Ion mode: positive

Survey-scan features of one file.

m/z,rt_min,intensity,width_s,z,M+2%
757.226,3.97,1.1e2,3,1,-
727.213,3.97,1.6e2,2,-,-
291.174,3.98,1.2e2,3,-,-
422.165,3.99,1.0e2,4,1,-
595.168,4.00,3.6e2,3,-,-
337.048,4.01,1.4e3,4,-,-
355.068,4.01,2.7e2,5,-,-
338.061,4.02,3.2e2,5,-,-
652.808,4.03,2.3e2,2,2,-
272.115,4.03,1.1e2,3,-,-
547.144,4.06,4.1e2,4,1,8
1129.307,4.06,3.4e2,3,1,-
1693.457,4.06,3.1e2,2,1,49
565.723,4.06,1.3e2,3,-,-
1182.223,4.06,1.1e2,3,1,41
565.121,4.07,6.8e3,3,-,-
566.158,4.07,4.0e3,5,1,4
956.135,4.08,1.1e2,3,1,-
339.059,4.09,1.8e3,2,-,-
340.075,4.09,4.7e2,3,-,-
956.146,4.09,8.5e1,5,-,-
449.099,4.11,2.7e3,3,-,-
322.179,4.11,8.1e1,3,-,-
450.112,4.12,9.1e2,3,1,6
448.106,4.12,1.4e2,3,-,-
431.101,4.13,9.8e1,3,-,-
773.197,4.14,2.0e2,2,1,-
610.266,4.15,9.5e1,8,-,-
1129.305,4.16,1.2e2,3,-,-
547.148,4.17,2.7e2,5,1,-
236.182,4.24,4.4e2,4,-,-
649.084,4.28,1.6e2,5,1,-
596.171,4.29,4.4e3,4,1,-
433.115,4.29,5.7e2,4,1,5
1242.240,4.29,1.5e2,4,1,48
648.082,4.30,1.9e2,4,-,-
480.223,4.34,9.4e2,3,1,-
338.088,4.34,2.5e2,4,-,-
579.170,4.35,3.1e2,3,-,-
741.200,4.36,8.0e1,3,-,-
758.201,4.39,4.0e3,3,1,-
565.155,4.39,3.3e2,3,1,9
811.119,4.39,9.4e1,3,-,-
327.160,4.39,8.1e1,3,-,-
787.205,4.42,7.4e3,3,1,-
626.182,4.42,4.1e3,3,1,5
482.238,4.42,4.3e2,3,1,-
463.124,4.43,2.5e2,4,1,-
790.212,4.43,1.4e2,4,-,-
678.085,4.43,1.2e2,4,-,-
679.093,4.44,1.1e2,4,-,-
535.146,4.45,6.6e2,3,-,-
480.223,4.46,8.3e2,3,-,-
482.242,4.51,1.9e2,3,1,-
771.215,4.51,1.2e2,4,-,-
801.224,4.52,1.1e2,3,-,-
683.145,4.52,1.1e3,3,1,-
279.172,4.54,1.5e2,3,-,-
433.113,4.56,8.6e2,4,1,6
757.198,4.58,2.6e2,3,1,-
579.173,4.59,2.1e2,5,1,-
787.209,4.59,2.0e2,3,-,-
581.156,4.62,1.0e2,3,-,-
347.170,4.62,8.4e1,4,-,-
339.073,4.64,3.0e2,3,-,-
503.192,4.65,7.2e2,3,1,7
341.142,4.65,1.9e2,3,-,-
669.173,4.65,1.4e2,4,-,-
520.196,4.65,1.1e2,3,-,-
757.200,4.66,8.9e2,3,1,12
311.129,4.66,2.2e2,3,-,-
593.151,4.66,2.2e2,3,1,-
323.131,4.66,1.6e2,3,-,-
538.230,4.66,1.2e2,3,-,-
787.211,4.68,2.4e2,4,1,-
147.044,4.68,1.5e2,3,-,-
463.122,4.72,8.7e2,3,1,-
557.169,4.72,9.0e1,3,-,-
449.108,4.74,5.6e2,3,1,-
655.187,4.75,1.6e2,4,-,-
339.078,4.75,1.4e2,3,-,-
158.962,4.75,8.0e1,24,-,-
479.120,4.77,2.0e2,3,-,-
321.065,4.79,1.2e2,4,-,-
577.159,4.79,8.0e1,15,1,-
802.228,4.85,3.3e3,3,1,6
1293.355,4.85,2.9e2,3,1,31
741.203,4.86,4.7e3,3,1,10
495.144,4.86,3.1e2,4,-,-
1234.333,4.86,9.2e1,3,1,-
493.123,4.87,3.8e3,3,-,-
331.067,4.87,2.7e3,2,-,-
494.133,4.87,1.2e3,3,-,-
332.084,4.87,8.1e2,4,-,-
1263.343,4.87,4.8e2,3,1,23
333.093,4.87,1.8e2,4,-,-
771.195,4.88,1.1e4,2,-,-
772.217,4.88,3.9e3,4,1,6
775.217,4.88,8.4e1,3,-,-
824.131,4.89,1.0e2,5,1,-
